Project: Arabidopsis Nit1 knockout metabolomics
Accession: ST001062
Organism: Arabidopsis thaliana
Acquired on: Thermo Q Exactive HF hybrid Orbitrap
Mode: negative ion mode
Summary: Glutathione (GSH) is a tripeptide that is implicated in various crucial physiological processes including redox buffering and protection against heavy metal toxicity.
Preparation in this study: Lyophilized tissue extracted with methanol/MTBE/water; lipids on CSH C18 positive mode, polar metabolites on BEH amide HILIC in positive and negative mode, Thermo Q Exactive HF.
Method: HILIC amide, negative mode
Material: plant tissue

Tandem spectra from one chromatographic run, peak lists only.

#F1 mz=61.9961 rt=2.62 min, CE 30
Product m/z,rel_int
61.9870,1.000

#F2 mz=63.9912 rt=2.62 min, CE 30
Product m/z,rel_int
63.9913,1.000

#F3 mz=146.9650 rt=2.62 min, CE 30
Product m/z,rel_int
61.9870,1.000

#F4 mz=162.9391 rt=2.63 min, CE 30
Product m/z,rel_int
61.9870,1.000
116.9197,0.155

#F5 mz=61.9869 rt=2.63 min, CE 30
Product m/z,rel_int
61.9870,1.000

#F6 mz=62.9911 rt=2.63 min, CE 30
Product m/z,rel_int
62.9841,1.000
62.9908,0.294

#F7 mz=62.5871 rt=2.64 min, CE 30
Product m/z,rel_int
61.9869,1.000
62.9839,0.029
62.9909,0.009

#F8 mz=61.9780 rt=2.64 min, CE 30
Product m/z,rel_int
61.9870,1.000

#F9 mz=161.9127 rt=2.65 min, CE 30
Product m/z,rel_int
61.9870,0.095
115.9196,1.000
161.9128,0.276

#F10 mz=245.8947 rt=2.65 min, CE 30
Product m/z,rel_int
61.9870,1.000
63.9913,0.013
153.9076,0.017
199.9013,0.385
245.8948,0.394

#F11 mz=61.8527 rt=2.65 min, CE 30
Product m/z,rel_int
61.9870,1.000

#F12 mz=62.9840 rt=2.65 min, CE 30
Product m/z,rel_int
62.9841,1.000
62.9910,0.310

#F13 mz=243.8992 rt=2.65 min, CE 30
Product m/z,rel_int
61.9870,1.000
72.9918,0.026
103.9191,0.015
151.9129,0.024
197.9059,0.454
214.2261,0.011
215.9204,0.017
243.8993,0.398

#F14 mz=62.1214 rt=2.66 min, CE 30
Product m/z,rel_int
61.9870,1.000

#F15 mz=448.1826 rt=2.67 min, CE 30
Product m/z,rel_int
61.9870,1.000

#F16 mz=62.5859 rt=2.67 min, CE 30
Product m/z,rel_int
61.9869,1.000
62.9839,0.029
62.9910,0.009

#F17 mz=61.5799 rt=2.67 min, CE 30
Product m/z,rel_int
61.9870,1.000

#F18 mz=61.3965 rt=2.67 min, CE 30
Product m/z,rel_int
61.3947,0.278
61.3984,0.392
61.5777,0.304
61.5817,0.484
61.8529,1.000

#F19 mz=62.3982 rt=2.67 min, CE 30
Product m/z,rel_int
61.9870,1.000

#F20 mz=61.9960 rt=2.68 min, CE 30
Product m/z,rel_int
61.9870,1.000

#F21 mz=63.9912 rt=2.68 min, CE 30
Product m/z,rel_int
63.9913,1.000

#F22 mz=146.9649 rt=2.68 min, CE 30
Product m/z,rel_int
61.9870,1.000
146.9652,0.012

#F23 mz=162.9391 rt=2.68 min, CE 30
Product m/z,rel_int
61.9870,1.000
116.9197,0.145

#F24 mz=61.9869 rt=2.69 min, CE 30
Product m/z,rel_int
61.9870,1.000

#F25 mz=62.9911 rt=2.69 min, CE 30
Product m/z,rel_int
62.9841,1.000
62.9909,0.295

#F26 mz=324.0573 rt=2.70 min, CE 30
Product m/z,rel_int
61.9870,1.000
175.0243,0.066

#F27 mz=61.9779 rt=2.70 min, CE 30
Product m/z,rel_int
61.9870,1.000

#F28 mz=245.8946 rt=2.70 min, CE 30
Product m/z,rel_int
61.9870,1.000
63.9913,0.016
153.9081,0.025
199.9013,0.421
245.8948,0.494

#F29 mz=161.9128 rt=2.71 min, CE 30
Product m/z,rel_int
61.9870,0.077
115.9196,1.000
161.9128,0.281

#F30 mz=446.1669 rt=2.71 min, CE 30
Product m/z,rel_int
61.9870,1.000

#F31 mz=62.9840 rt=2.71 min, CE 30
Product m/z,rel_int
62.9841,1.000
62.9910,0.302

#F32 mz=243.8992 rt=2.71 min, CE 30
Product m/z,rel_int
61.9870,1.000
72.9918,0.023
103.9191,0.011
151.9129,0.020
197.9060,0.430
214.2223,0.012
215.9201,0.015
243.8993,0.474

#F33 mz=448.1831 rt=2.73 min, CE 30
Product m/z,rel_int
61.9871,1.000

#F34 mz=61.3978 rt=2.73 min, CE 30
Product m/z,rel_int
61.3977,0.931
61.5798,0.589
61.8530,1.000

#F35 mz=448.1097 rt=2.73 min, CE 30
Product m/z,rel_int
61.9870,1.000

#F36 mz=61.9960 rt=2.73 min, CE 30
Product m/z,rel_int
61.9870,1.000

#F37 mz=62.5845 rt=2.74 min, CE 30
Product m/z,rel_int
61.9869,1.000
62.9839,0.033
62.9910,0.010

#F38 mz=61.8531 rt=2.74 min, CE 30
Product m/z,rel_int
61.9870,1.000

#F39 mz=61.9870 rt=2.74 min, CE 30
Product m/z,rel_int
61.9870,1.000

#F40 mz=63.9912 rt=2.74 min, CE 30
Product m/z,rel_int
63.9913,1.000

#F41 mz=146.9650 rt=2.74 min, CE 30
Product m/z,rel_int
61.9870,1.000

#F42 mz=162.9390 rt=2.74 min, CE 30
Product m/z,rel_int
61.9870,1.000
116.9197,0.148

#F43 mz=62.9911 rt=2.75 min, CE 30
Product m/z,rel_int
62.9841,1.000
62.9908,0.294

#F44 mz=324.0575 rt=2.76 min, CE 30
Product m/z,rel_int
61.9870,1.000
115.0026,0.012
175.0239,0.059
217.3883,0.011

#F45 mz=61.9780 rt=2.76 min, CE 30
Product m/z,rel_int
61.9870,1.000

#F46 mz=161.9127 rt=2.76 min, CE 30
Product m/z,rel_int
61.9870,0.073
115.9195,1.000
161.9128,0.332

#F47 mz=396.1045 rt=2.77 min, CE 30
Product m/z,rel_int
61.9870,1.000
311.1668,0.022

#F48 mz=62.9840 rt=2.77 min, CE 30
Product m/z,rel_int
62.9841,1.000
62.9909,0.297

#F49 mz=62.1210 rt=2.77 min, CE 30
Product m/z,rel_int
61.9870,1.000

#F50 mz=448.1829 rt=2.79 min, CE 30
Product m/z,rel_int
61.9870,1.000

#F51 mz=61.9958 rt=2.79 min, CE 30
Product m/z,rel_int
61.9870,1.000

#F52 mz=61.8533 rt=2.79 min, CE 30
Product m/z,rel_int
61.9870,1.000

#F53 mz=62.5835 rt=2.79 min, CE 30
Product m/z,rel_int
61.9869,1.000
62.9839,0.027
62.9910,0.008

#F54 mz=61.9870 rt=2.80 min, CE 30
Product m/z,rel_int
61.9870,1.000

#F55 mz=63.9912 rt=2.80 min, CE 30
Product m/z,rel_int
63.9913,1.000

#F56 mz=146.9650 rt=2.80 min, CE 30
Product m/z,rel_int
61.9870,1.000

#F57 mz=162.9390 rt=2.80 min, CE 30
Product m/z,rel_int
61.9870,1.000
116.9197,0.144

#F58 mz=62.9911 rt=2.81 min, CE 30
Product m/z,rel_int
62.9841,1.000
62.9909,0.302

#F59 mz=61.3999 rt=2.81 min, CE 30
Product m/z,rel_int
61.3985,0.719
61.7256,0.631
61.8544,1.000

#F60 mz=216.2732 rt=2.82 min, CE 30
Product m/z,rel_int
50.0359,0.472
124.8900,1.000
188.8940,0.818
